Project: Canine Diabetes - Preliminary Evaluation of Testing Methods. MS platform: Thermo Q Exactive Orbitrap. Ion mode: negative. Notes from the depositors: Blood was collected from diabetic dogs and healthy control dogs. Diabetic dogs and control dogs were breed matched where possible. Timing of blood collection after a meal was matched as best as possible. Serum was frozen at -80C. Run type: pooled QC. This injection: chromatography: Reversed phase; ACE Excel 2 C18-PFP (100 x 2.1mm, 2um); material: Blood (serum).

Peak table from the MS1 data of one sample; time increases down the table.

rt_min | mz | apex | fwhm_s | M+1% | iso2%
0.72 | 298.7516 | 6.3e5 | 3 | - | -
0.72 | 404.6861 | 6.3e5 | 1 | - | -
0.72 | 164.8362 | 6.2e5 | 2 | - | -
0.72 | 214.0188 | 5.4e5 | 2 | - | -
0.72 | 156.8778 | 5.3e5 | 1 | - | -
0.72 | 136.8775 | 5.2e5 | 2 | - | -
0.72 | 416.6661 | 5.1e5 | 1 | - | -
0.72 | 358.7074 | 4.8e5 | 3 | - | -
0.72 | 398.6951 | 4.6e5 | 1 | - | -
0.72 | 382.7212 | 4.3e5 | 1 | - | -
0.72 | 189.0044 | 3.5e5 | 2 | - | -
0.72 | 510.7845 | 3.3e5 | 1 | - | -
0.72 | 304.7430 | 3.2e5 | 3 | - | -
0.72 | 229.0122 | 3.1e5 | 3 | - | -
0.72 | 274.7920 | 3.0e5 | 3 | - | -
0.72 | 420.6602 | 2.9e5 | 1 | - | -
0.72 | 290.7664 | 2.8e5 | 3 | - | -
0.72 | 512.7812 | 2.6e5 | 1 | - | -
0.72 | 356.7101 | 2.6e5 | 3 | - | -
0.72 | 433.7691 | 2.5e5 | 1 | - | -
0.72 | 157.0141 | 2.4e5 | 2 | - | -
0.72 | 406.6826 | 2.4e5 | 1 | - | -
0.72 | 491.7274 | 2.3e5 | 1 | - | -
0.72 | 489.7306 | 2.2e5 | 1 | - | -
0.72 | 413.8004 | 2.2e5 | 1 | - | -
0.72 | 414.6691 | 2.2e5 | 1 | - | -
0.72 | 269.9798 | 2.2e5 | 1 | - | -
0.72 | 271.9766 | 2.1e5 | 1 | - | -
0.72 | 492.8140 | 1.5e5 | 1 | - | -
0.72 | 172.8519 | 1.5e5 | 1 | - | -
0.72 | 570.7401 | 1.4e5 | 1 | - | -
0.72 | 357.8387 | 7.6e5 | 1 | - | -
0.72 | 176.0098 | 6.1e5 | 2 | - | -
0.72 | 148.9438 | 5.7e5 | 1 | - | -
0.72 | 355.8413 | 5.2e5 | 1 | - | -
0.72 | 373.8127 | 5.0e5 | 1 | - | -
0.72 | 334.9111 | 4.8e5 | 1 | - | -
0.72 | 336.9085 | 4.8e5 | 1 | - | -
0.72 | 452.8263 | 4.6e5 | 1 | - | -
0.72 | 436.8521 | 4.4e5 | 1 | - | -
